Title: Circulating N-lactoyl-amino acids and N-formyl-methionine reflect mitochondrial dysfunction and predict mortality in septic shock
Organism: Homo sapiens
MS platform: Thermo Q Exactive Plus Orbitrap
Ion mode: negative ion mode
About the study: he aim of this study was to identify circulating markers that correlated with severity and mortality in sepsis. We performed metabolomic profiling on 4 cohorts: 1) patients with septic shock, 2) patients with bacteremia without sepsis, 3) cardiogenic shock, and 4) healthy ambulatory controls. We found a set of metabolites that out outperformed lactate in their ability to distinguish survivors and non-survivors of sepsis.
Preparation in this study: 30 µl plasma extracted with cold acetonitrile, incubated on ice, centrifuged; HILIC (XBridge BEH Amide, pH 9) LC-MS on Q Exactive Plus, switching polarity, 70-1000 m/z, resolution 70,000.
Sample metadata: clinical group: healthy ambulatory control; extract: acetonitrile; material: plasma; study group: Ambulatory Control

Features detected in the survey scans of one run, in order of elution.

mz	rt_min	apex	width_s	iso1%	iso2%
105.053	3.75	5.8e5	6	12	11
115.040	3.75	4.8e5	20	-	-
144.030	3.75	3.2e5	6	-	-
180.034	3.75	2.9e5	6	-	-
251.021	3.75	2.9e5	6	-	-
187.061	3.75	2.7e5	7	-	-
210.033	3.75	2.7e5	5	-	-
254.040	3.75	2.5e5	6	-	-
158.046	3.75	1.9e5	6	-	-
195.033	3.75	1.8e5	7	-	-
275.023	3.75	1.8e5	6	-	-
93.997	3.75	1.7e5	5	-	-
108.063	3.75	1.5e5	5	-	-
159.030	3.75	1.5e5	12	-	-
143.071	3.75	1.5e5	46	-	-
297.048	3.75	1.4e5	6	-	-
314.056	3.75	1.4e5	6	-	-
250.024	3.75	1.3e5	6	-	-
112.040	3.75	1.3e5	14	-	-
228.043	3.75	1.2e5	5	-	-
253.145	3.75	1.2e5	16	-	-
249.061	3.75	1.1e5	12	-	-
259.074	3.75	1.0e5	5	-	-
284.991	3.75	9.9e4	6	-	-
332.017	3.75	9.0e4	5	-	-
288.010	3.75	8.8e4	5	-	-
231.992	3.75	7.9e4	5	-	-
141.056	3.75	7.3e4	11	-	-
113.061	3.75	6.4e4	22	-	-
269.212	3.75	6.4e4	31	-	-
301.043	3.75	5.7e4	6	-	-
141.031	3.75	5.5e4	36	-	-
114.056	3.75	5.5e4	24	-	-
159.103	3.75	5.1e4	11	-	-
331.020	3.75	4.9e4	5	-	-
136.040	3.75	4.8e4	25	-	-
227.202	3.75	4.8e4	29	-	-
155.046	3.75	4.7e4	25	-	-
140.035	3.75	4.5e4	7	-	-
123.020	3.75	4.4e4	33	-	-
340.076	3.75	3.8e4	5	-	-
297.244	3.75	3.6e4	15	-	-
230.997	3.78	7.0e5	6	-	-
330.919	3.78	3.9e5	18	-	-
243.160	3.78	1.2e5	9	-	-
328.998	3.78	1.2e5	11	-	-
509.239	3.78	1.2e5	9	-	-
278.938	3.78	1.1e5	10	-	-
190.018	3.78	8.5e4	6	-	-
262.013	3.78	7.4e4	10	-	-
88.041	3.78	6.8e4	27	-	-
328.002	3.78	6.8e4	9	-	-
92.975	3.78	6.3e4	32	-	-
280.936	3.78	5.4e4	20	-	-
182.950	3.78	5.3e4	7	-	-
156.912	3.78	4.6e4	7	-	-
127.076	3.78	4.1e4	20	-	-
344.157	3.78	3.4e4	5	-	-
155.071	3.78	3.3e4	11	-	-
185.118	3.78	3.2e4	24	-	-
345.156	3.80	3.9e5	6	-	-
305.034	3.80	3.0e5	6	-	-
100.004	3.80	3.0e5	9	-	-
233.084	3.80	2.4e5	6	-	-
236.103	3.80	2.3e5	6	-	-
312.909	3.80	2.1e5	10	-	-
137.024	3.80	2.0e5	11	-	-
234.992	3.80	1.9e5	5	-	-
500.279	3.80	1.7e5	7	28	37
93.035	3.80	1.6e5	7	-	-
305.055	3.80	1.5e5	9	-	-
325.166	3.80	1.1e5	6	-	-
143.131	3.80	1.1e5	6	-	-
122.025	3.80	1.0e5	67	-	-
128.047	3.80	9.5e4	6	-	-
289.189	3.80	8.8e4	6	-	-
259.013	3.80	8.3e4	5	-	-
431.175	3.80	8.3e4	6	-	-
395.128	3.80	8.2e4	7	-	-
314.906	3.80	8.0e4	12	-	-
267.035	3.80	7.3e4	10	-	-
118.041	3.80	6.5e4	24	-	-
208.062	3.80	5.6e4	7	-	-
97.030	3.80	5.5e4	5	-	-
359.135	3.80	5.4e4	16	-	-
91.051	3.80	5.2e4	31	-	-
311.912	3.80	5.2e4	6	-	-
136.052	3.80	4.9e4	15	-	-
359.152	3.80	4.2e4	7	-	-
224.028	3.82	5.5e5	7	-	-
232.976	3.82	3.9e5	5	-	-
207.014	3.82	3.3e5	11	-	-
163.007	3.82	1.4e5	9	-	-
158.939	3.82	1.2e5	10	-	-
226.024	3.82	9.8e4	7	-	-
130.087	3.82	8.8e4	10	-	-
177.041	3.82	8.3e4	9	-	-
206.017	3.82	8.1e4	10	-	-
251.095	3.82	8.0e4	5	-	-
227.021	3.82	7.5e4	7	-	-
248.064	3.82	7.2e4	17	-	-
187.121	3.82	6.6e4	5	-	-
137.987	3.82	6.4e4	10	-	-
96.960	3.82	5.9e4	17	-	-
159.024	3.82	5.8e4	11	-	-
220.887	3.82	4.9e4	27	-	-
631.241	3.82	4.7e4	5	-	-
100.023	3.84	6.5e5	6	-	-
300.019	3.84	4.4e5	5	-	-
144.013	3.84	3.4e5	6	-	-
539.250	3.84	2.6e5	6	-	-
181.072	3.84	1.7e5	9	-	-
144.103	3.84	1.6e5	9	-	-
227.104	3.84	1.3e5	6	-	-
262.039	3.84	1.3e5	6	-	-
147.047	3.84	1.2e5	9	-	-
495.224	3.84	1.2e5	5	-	-
229.120	3.84	1.2e5	5	-	-
242.044	3.84	1.2e5	9	-	-
157.028	3.84	1.1e5	9	-	-
235.069	3.84	1.0e5	5	-	-
220.062	3.84	9.8e4	7	-	-
309.652	3.84	8.7e4	10	-	-
303.002	3.84	8.4e4	6	-	-
167.837	3.84	7.7e4	16	-	-
473.276	3.84	7.4e4	11	-	-
92.925	3.84	6.6e4	10	-	-
239.129	3.84	6.2e4	14	-	-
197.046	3.84	5.8e4	14	-	-
355.068	3.84	5.7e4	5	-	-
289.637	3.84	5.4e4	8	-	-
132.030	3.84	5.3e4	16	-	-
233.155	3.84	5.2e4	9	-	-
219.078	3.84	4.9e4	8	-	-
221.067	3.84	3.8e4	15	-	-
123.902	3.84	3.5e4	15	-	-
116.929	3.86	6.8e5	15	-	-
208.935	3.86	6.1e5	9	-	-
135.895	3.86	5.6e5	17	-	-
160.936	3.86	5.5e5	6	-	-
336.073	3.86	5.5e5	6	-	-
213.017	3.86	3.4e5	9	-	-
174.964	3.86	2.7e5	17	14	41
210.932	3.86	2.4e5	10	-	-
225.113	3.86	2.3e5	8	-	-
132.900	3.86	2.3e5	17	-	-
219.037	3.86	2.3e5	9	-	-
193.035	3.86	1.8e5	6	-	-
597.365	3.86	1.5e5	6	32	-
234.931	3.86	1.5e5	11	-	-
267.124	3.86	1.4e5	9	-	-
251.945	3.86	1.3e5	16	-	-
159.939	3.86	1.2e5	6	-	-
215.015	3.86	1.1e5	9	-	-
121.051	3.86	1.1e5	8	-	-
222.968	3.86	1.0e5	15	-	-
229.048	3.86	1.0e5	11	-	-
371.105	3.86	9.8e4	11	-	-
221.035	3.86	8.2e4	8	-	-
173.968	3.86	6.4e4	21	-	-
209.934	3.86	6.3e4	7	-	-
479.229	3.86	6.2e4	9	-	-
183.016	3.86	5.9e4	6	-	-
236.928	3.86	5.4e4	37	-	-
253.093	3.86	5.2e4	6	-	-
191.067	3.86	5.0e4	11	-	-
277.942	3.86	4.6e4	22	-	-
112.896	3.86	4.4e4	14	-	-
171.832	3.86	4.4e4	13	-	-
269.067	3.88	5.5e5	6	-	-
141.042	3.88	5.2e5	5	-	-
298.043	3.88	5.0e5	8	-	-
115.015	3.88	3.6e5	14	-	-
276.978	3.88	3.5e5	15	-	-
220.971	3.88	2.8e5	15	-	-
254.939	3.88	2.3e5	42	-	-
137.892	3.88	1.7e5	17	-	-
238.913	3.88	1.6e5	6	-	-
267.074	3.88	1.3e5	8	-	-
195.906	3.88	1.3e5	8	-	-
175.025	3.88	1.2e5	16	-	-
231.028	3.88	1.1e5	13	-	-
253.942	3.88	9.6e4	15	-	-
166.984	3.88	9.2e4	16	-	-
162.023	3.88	8.2e4	5	-	-
117.929	3.88	7.7e4	10	-	-
291.084	3.88	7.6e4	9	-	-
173.057	3.88	7.4e4	16	-	-
332.077	3.88	6.7e4	5	-	-
114.031	3.88	6.1e4	13	-	-
277.978	3.88	5.9e4	14	-	-
303.050	3.88	5.7e4	10	-	-
222.991	3.88	5.6e4	9	-	-
132.946	3.88	5.6e4	20	-	-
192.911	3.88	5.5e4	9	-	-
627.375	3.88	5.4e4	5	-	-
356.916	3.88	5.4e4	40	-	-
142.087	3.88	5.3e4	8	-	-
156.044	3.88	4.4e4	9	-	-
127.040	3.88	4.2e4	25	-	-
